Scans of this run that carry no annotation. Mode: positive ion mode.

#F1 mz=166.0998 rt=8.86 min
81.045 3
107.058 4
118.021 3
124.086 68
125.069 3
125.086 9
138.102 4
148.088 3
149.070 4
166.097 100

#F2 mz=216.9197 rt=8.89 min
80.948 86
90.977 75
174.096 71
175.109 71
176.060 79
177.115 100
186.782 64

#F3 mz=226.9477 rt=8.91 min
90.975 100
91.036 5
108.987 5
127.978 5
143.060 7
158.966 39
204.044 9

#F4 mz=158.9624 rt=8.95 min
90.977 100
114.053 5
117.057 9
129.058 11
133.976 6

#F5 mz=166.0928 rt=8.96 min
83.059 6
107.060 4
120.078 3
121.081 3
123.090 6
124.087 100
125.070 12
148.086 5
149.093 3
150.062 4

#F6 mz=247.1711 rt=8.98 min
124.062 6
124.087 100
125.087 14
135.969 3
141.066 3
148.090 9
165.116 16
202.054 3
203.129 3
231.125 3

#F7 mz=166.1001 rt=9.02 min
83.059 5
84.044 5
107.053 3
120.079 2
123.091 5
124.087 55
125.072 10
148.077 5
150.061 2
166.096 100

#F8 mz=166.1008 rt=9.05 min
84.039 2
123.094 2
124.051 2
124.087 67
125.079 10
126.055 3
148.085 7
149.068 2
149.094 3
166.098 100

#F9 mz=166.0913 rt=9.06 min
81.041 2
84.044 9
107.063 7
120.076 3
124.085 100
124.128 3
125.074 6
139.111 3
148.087 13
149.090 10

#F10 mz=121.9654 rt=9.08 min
121.029 13
121.964 100
122.069 55
122.095 93

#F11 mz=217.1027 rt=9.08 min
80.947 15
90.978 21
176.115 5
199.075 6
200.098 8
200.125 6
217.102 100

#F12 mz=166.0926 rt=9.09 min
83.053 2
84.046 7
107.057 6
112.066 3
122.083 2
124.087 100
125.074 12
125.082 12
148.090 11
149.023 4

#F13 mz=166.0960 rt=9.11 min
83.058 3
97.075 2
107.058 5
108.997 2
121.046 3
124.086 65
125.073 12
133.040 3
148.088 8
166.097 100

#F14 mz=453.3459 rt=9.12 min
82.948 20
99.083 20
147.014 23
187.040 100
188.038 20
205.052 26
216.932 53
284.812 21
314.990 21
451.205 22

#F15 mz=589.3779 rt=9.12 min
82.945 6
195.974 9
197.078 5
249.879 6
276.868 8
294.935 6
586.426 6
587.430 7
587.551 100
589.380 12

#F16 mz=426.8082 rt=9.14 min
90.977 100
97.098 21
149.098 21
150.073 25
226.953 38
231.038 22
325.046 21
425.163 37
425.207 25
425.291 26

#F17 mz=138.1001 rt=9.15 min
121.065 6
122.075 5
138.101 100

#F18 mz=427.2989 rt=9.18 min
90.977 47
184.887 10
190.901 8
205.124 17
226.952 9
258.887 9
372.680 12
425.143 11
425.235 9
427.303 100

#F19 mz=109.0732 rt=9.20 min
79.001 5
82.068 5
92.045 3
109.076 100

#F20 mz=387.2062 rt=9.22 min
80.948 56
153.093 33
169.031 47
184.891 41
216.925 59
226.956 43
252.873 36
369.807 32
385.174 33
385.252 100

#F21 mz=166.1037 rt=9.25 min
83.022 4
84.045 5
107.060 5
124.058 3
124.087 100
125.082 7
126.064 3
147.092 3
148.087 12
149.080 3

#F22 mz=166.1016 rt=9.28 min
81.041 3
85.039 6
107.060 3
110.073 3
123.084 4
124.087 100
125.071 9
125.091 11
148.088 13
149.083 8

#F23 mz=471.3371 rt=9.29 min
80.947 13
87.976 11
147.013 10
173.985 14
175.035 9
250.012 10
258.999 9
295.881 9
337.106 12
471.337 100

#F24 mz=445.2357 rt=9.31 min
90.976 16
107.967 11
184.879 12
232.904 9
300.090 9
384.142 10
399.233 20
443.273 12
443.336 83
445.242 100

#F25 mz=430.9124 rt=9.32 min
90.976 17
158.964 35
165.091 10
184.886 7
226.952 100
361.238 7
387.998 7
428.304 13
429.279 24
429.323 24

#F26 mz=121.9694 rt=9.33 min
82.064 100
107.071 96

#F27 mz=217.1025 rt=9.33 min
80.949 29
90.975 21
160.084 18
173.086 9
173.989 9
174.109 8
184.063 9
201.150 11
215.134 9
217.106 100

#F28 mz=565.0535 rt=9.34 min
90.975 14
158.964 39
226.951 100
282.280 30
310.313 30
362.929 19
544.505 20
562.320 31
563.375 40
565.050 49

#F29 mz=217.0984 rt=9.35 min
80.947 100
85.041 19
90.977 35
131.059 16
148.009 14
148.942 14
158.966 14
160.072 13
174.989 10
199.096 14

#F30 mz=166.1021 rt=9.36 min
83.060 5
84.068 3
85.042 3
107.058 6
109.075 6
123.095 3
124.086 100
125.079 7
148.088 9
149.061 3

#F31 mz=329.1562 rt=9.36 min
90.976 26
121.064 16
158.965 28
165.120 16
191.015 18
214.966 8
256.123 8
283.283 10
285.082 8
329.157 100

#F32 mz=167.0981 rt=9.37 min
80.947 3
81.042 4
83.062 3
84.042 8
88.080 3
124.087 100
125.088 15
149.095 3
150.065 6
167.099 19

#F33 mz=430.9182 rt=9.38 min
90.976 52
158.903 8
158.963 79
190.025 12
226.952 100
242.853 9
315.968 9
428.307 25
429.291 58
429.385 12

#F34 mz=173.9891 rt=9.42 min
133.077 100

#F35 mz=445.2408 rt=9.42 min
80.948 12
184.894 15
298.145 9
383.692 10
399.233 12
399.948 10
443.236 13
443.301 40
443.333 71
445.239 100

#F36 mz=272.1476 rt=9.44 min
135.002 10
137.113 11
148.087 15
224.979 8
229.126 11
230.139 100
231.123 37
269.276 9
270.280 71
272.148 27

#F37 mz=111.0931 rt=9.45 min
87.005 5
87.994 4
94.065 4
97.010 7
106.017 6
111.090 100

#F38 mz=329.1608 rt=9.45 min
87.977 15
90.976 100
124.090 8
158.957 12
159.970 7
207.123 17
256.140 12
283.152 9
327.181 9
327.380 12

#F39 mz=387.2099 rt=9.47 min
90.977 30
111.042 19
164.985 20
169.034 27
175.949 20
184.889 65
341.202 42
385.190 48
385.253 70
385.298 100

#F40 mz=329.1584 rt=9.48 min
90.976 40
137.060 7
158.964 6
183.063 10
190.020 7
197.076 11
207.126 7
263.957 8
327.179 6
329.158 100

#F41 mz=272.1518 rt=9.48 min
122.060 14
148.064 8
164.149 10
177.108 8
188.901 9
230.064 11
230.137 74
231.113 25
270.280 33
272.154 100

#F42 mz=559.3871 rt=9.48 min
87.043 44
101.073 51
216.932 47
226.949 100
281.298 37
457.313 37
501.987 50
557.295 45
557.405 56
557.491 60

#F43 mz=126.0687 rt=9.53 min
84.047 100
84.081 68
93.958 53
124.080 60

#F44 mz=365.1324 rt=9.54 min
90.975 21
111.078 8
158.963 22
220.986 7
226.949 23
252.879 6
307.142 6
363.140 14
363.178 14
365.137 100

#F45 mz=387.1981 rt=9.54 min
169.024 7
213.971 9
252.875 9
255.122 9
283.153 7
341.195 16
385.197 13
385.258 44
385.294 7
387.197 100

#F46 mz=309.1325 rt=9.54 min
90.977 8
125.084 11
152.970 10
181.087 15
213.942 10
253.146 11
262.161 9
267.081 9
307.166 21
309.131 100

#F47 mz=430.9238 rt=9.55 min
82.943 9
90.976 12
123.044 6
158.962 12
183.068 5
226.953 100
362.930 7
428.245 8
428.310 17
429.290 53

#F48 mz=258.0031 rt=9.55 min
90.977 100
104.007 14
147.019 6
163.088 7
171.992 5
190.018 27
213.017 7
215.088 6
239.149 10
256.264 9

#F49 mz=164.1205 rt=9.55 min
83.057 9
84.043 10
96.083 9
105.031 7
107.058 15
124.087 100
146.082 11
148.067 7
148.087 11
164.119 39

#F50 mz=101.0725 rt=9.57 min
83.086 11
101.070 100

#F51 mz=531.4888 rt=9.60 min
90.977 4
143.086 2
158.956 4
195.973 3
213.981 6
226.950 27
227.953 3
362.931 5
444.243 3
531.488 100

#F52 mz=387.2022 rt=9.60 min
105.006 8
169.031 12
184.889 11
276.040 10
341.187 11
342.198 19
385.219 10
385.253 41
385.288 23
387.199 100

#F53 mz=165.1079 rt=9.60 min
82.067 6
84.042 4
107.052 7
109.077 5
124.087 100
125.087 16
126.071 5
147.081 4
148.087 20
148.121 6

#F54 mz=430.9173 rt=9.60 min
90.977 26
100.076 13
107.970 10
147.009 14
158.962 39
226.951 100
228.953 11
384.934 13
428.302 20
429.307 37

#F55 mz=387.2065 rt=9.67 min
148.015 48
152.006 100
169.033 81
170.029 51
191.015 59
216.922 61
320.855 57
341.194 90
385.223 61
385.277 66

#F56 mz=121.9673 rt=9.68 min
83.059 7
100.945 8
121.965 100

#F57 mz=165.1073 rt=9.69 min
83.060 13
85.048 4
107.059 5
123.095 7
124.087 100
125.068 10
125.087 9
138.970 4
148.088 11
165.110 20

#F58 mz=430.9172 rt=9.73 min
87.975 10
90.974 54
158.966 24
226.951 100
294.944 19
328.936 10
428.240 13
428.299 17
429.281 54
429.314 19

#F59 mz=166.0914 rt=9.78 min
82.066 3
83.062 4
84.045 5
84.057 4
91.048 3
107.058 3
124.087 100
125.085 14
148.083 3
149.072 5

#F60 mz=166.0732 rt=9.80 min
83.060 2
84.043 4
85.039 3
107.058 5
109.064 3
124.087 100
125.078 7
146.036 2
148.086 11
151.009 4

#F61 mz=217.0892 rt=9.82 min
80.947 76
90.975 100
119.017 50
134.097 63
165.071 39
176.090 54
176.119 43
177.100 63
190.131 52
191.140 43

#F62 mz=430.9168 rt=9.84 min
90.978 10
135.003 8
158.961 18
183.062 5
184.112 5
190.026 7
226.952 100
227.970 6
428.308 20
429.283 26

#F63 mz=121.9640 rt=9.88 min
79.051 10
121.965 100

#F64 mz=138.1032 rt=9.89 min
111.059 7
138.103 100

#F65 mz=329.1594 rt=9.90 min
83.060 6
90.974 30
125.029 6
158.962 6
168.980 7
181.087 6
197.074 9
203.029 6
207.122 15
329.157 100

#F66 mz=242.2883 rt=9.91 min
85.084 7
107.967 23
172.974 5
173.063 5
193.995 7
196.961 7
197.971 5
200.074 5
227.139 8
242.284 100

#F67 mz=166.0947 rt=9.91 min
84.046 3
107.060 4
124.086 100
125.082 5
125.090 6
125.112 3
148.085 4
166.097 78

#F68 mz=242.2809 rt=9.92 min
90.982 8
99.115 6
109.078 7
175.039 7
177.976 5
184.891 7
195.970 5
201.204 12
229.011 10
242.284 100

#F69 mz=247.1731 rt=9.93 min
90.969 4
124.033 5
124.087 100
124.853 5
125.092 15
147.115 4
148.081 6
160.044 5
206.133 5
219.150 5

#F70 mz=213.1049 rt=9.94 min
108.080 53
152.004 58
160.092 42
171.075 29
172.086 56
195.007 39
195.121 100
195.148 27

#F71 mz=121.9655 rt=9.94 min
90.777 12
121.967 100

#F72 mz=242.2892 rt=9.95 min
95.067 56
124.086 57
152.962 27
158.962 20
187.129 37
195.971 100
201.062 29
223.142 39
224.171 24

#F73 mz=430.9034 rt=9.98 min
90.972 13
158.964 17
170.031 10
226.906 7
226.950 100
228.957 7
362.929 7
428.264 6
429.274 22
429.315 17

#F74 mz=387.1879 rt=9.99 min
151.013 13
169.033 54
191.018 13
235.967 12
319.069 12
341.199 27
343.014 12
385.057 11
385.151 16
385.259 100

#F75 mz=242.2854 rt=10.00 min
85.104 8
105.003 7
145.064 8
172.976 6
173.004 8
174.011 6
174.089 5
227.131 9
228.130 6
242.282 100

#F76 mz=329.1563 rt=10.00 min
90.975 18
120.992 13
126.029 8
126.092 8
158.969 11
205.041 9
264.168 9
327.203 10
327.224 9
329.158 100

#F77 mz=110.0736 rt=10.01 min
103.245 9
110.072 100

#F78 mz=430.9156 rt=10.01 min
87.978 11
90.976 18
158.963 22
216.925 9
226.950 100
428.311 21
428.351 7
429.217 7
429.252 10
429.283 36

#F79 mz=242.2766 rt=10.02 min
85.102 100
90.983 67
122.095 36
152.965 45
173.990 46
196.967 43
213.979 71
226.129 43
227.120 43
239.920 41

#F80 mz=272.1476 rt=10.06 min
125.075 11
135.003 17
148.085 19
150.073 10
230.139 100
231.121 17
231.153 8
270.269 11
270.319 11
272.150 99

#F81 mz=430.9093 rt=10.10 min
90.976 30
158.964 32
182.896 8
226.951 100
295.906 11
296.899 9
361.125 8
369.200 9
428.305 31
429.281 80

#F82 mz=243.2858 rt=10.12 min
87.977 27
90.974 17
107.969 100
114.131 30
128.943 31
134.972 25
142.147 21
186.199 20
204.110 32
243.288 77

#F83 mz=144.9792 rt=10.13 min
85.037 2
121.966 100
122.969 2
123.965 4
131.963 15
144.981 27

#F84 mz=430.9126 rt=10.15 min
90.976 35
158.960 32
226.950 100
294.948 12
295.898 11
311.308 9
428.287 11
428.320 16
429.211 16
429.285 47

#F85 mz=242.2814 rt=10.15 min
85.104 6
86.111 5
107.967 14
172.978 4
173.983 4
174.018 6
175.954 3
195.971 4
202.116 4
242.284 100

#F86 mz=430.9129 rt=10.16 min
90.977 17
158.964 20
163.000 7
184.069 6
226.953 100
296.991 7
332.980 6
428.305 21
429.283 40
429.318 15

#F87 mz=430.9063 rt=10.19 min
90.976 33
148.020 8
158.964 24
172.097 10
226.952 100
227.953 15
428.231 11
428.303 38
429.280 40
429.311 23

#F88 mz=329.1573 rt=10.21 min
87.976 10
90.978 33
123.043 11
152.962 8
158.964 14
197.072 10
203.053 7
260.072 8
283.148 10
329.161 100

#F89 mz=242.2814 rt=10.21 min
107.966 4
174.019 3
174.997 3
175.031 5
184.115 3
195.969 10
201.131 3
212.125 3
213.981 3
242.285 100

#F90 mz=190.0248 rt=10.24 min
87.087 11
87.978 58
104.008 100
105.004 20
122.015 13
130.023 10
133.077 9
134.060 9
164.127 9
165.984 11

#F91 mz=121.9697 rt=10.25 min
121.077 16
121.966 100
122.096 86
122.284 9

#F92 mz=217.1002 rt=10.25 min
80.948 100
82.945 45
90.977 29
120.062 24
163.099 24
174.114 18
176.089 17
187.124 27
190.125 27
200.984 19

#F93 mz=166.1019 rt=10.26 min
81.043 3
84.042 2
107.060 4
124.087 58
125.069 10
125.087 7
148.085 4
149.087 2
150.071 2
166.098 100

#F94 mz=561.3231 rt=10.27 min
101.074 9
137.061 10
190.020 15
303.948 11
515.326 13
558.482 8
559.311 18
559.380 100
559.520 67
561.325 99

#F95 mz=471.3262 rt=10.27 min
190.976 7
258.988 7
259.005 7
337.106 9
469.039 7
469.229 10
469.313 14
469.358 9
469.388 6
471.330 100

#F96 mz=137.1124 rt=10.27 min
110.079 5
137.109 100

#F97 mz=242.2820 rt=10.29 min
85.102 8
90.973 6
108.987 7
121.104 6
122.087 5
144.073 6
152.968 4
174.012 5
195.969 18
242.286 100

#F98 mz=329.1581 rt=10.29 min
90.975 35
151.106 10
190.905 9
207.128 13
236.976 9
244.041 10
283.159 10
327.174 16
327.384 13
329.156 100

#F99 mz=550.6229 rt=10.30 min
80.951 5
158.966 9
213.017 6
243.945 6
298.335 8
381.152 7
419.015 8
530.350 7
547.359 6
550.627 100

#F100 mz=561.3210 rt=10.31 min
148.006 6
177.088 5
190.020 7
197.084 7
226.952 6
310.315 5
507.329 5
559.375 53
559.518 100
561.325 67

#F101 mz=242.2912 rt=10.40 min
85.100 98
87.977 96
107.966 37
127.151 55
137.106 45
155.058 35
175.035 72
186.102 47
195.966 100

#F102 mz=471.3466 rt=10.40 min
167.010 48
170.031 48
191.018 91
329.222 48
332.226 48
336.997 51
337.109 100
425.324 63
468.356 66
469.337 72

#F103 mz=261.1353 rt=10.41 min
90.978 100
125.020 40
126.024 59
158.963 57
175.087 43
183.056 44
202.064 34
203.135 44
204.104 28
245.129 31

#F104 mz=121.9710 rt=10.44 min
83.064 100

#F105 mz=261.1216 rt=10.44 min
87.979 18
90.975 100
124.089 27
126.026 46
147.079 27
191.167 22
206.118 24
216.030 19
221.117 22
230.929 19

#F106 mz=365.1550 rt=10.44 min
90.976 100
158.939 8
158.964 85
160.980 8
226.919 10
226.952 92
252.875 8
254.994 8
261.140 7
305.172 8

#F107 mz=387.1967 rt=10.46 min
90.976 11
169.037 21
197.148 7
317.193 7
321.136 7
341.070 9
341.201 15
385.175 8
385.250 20
387.199 100

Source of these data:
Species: Homo sapiens
Instrument: impact
Preparation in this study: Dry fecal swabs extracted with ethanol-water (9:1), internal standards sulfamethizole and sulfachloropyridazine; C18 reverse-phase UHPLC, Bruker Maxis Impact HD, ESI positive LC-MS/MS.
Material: feces
Time: day 18
Method: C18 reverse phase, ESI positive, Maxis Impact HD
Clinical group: healthy
Extract: ethanol-water (9:1)
Project: Malawi Legume Study
MassIVE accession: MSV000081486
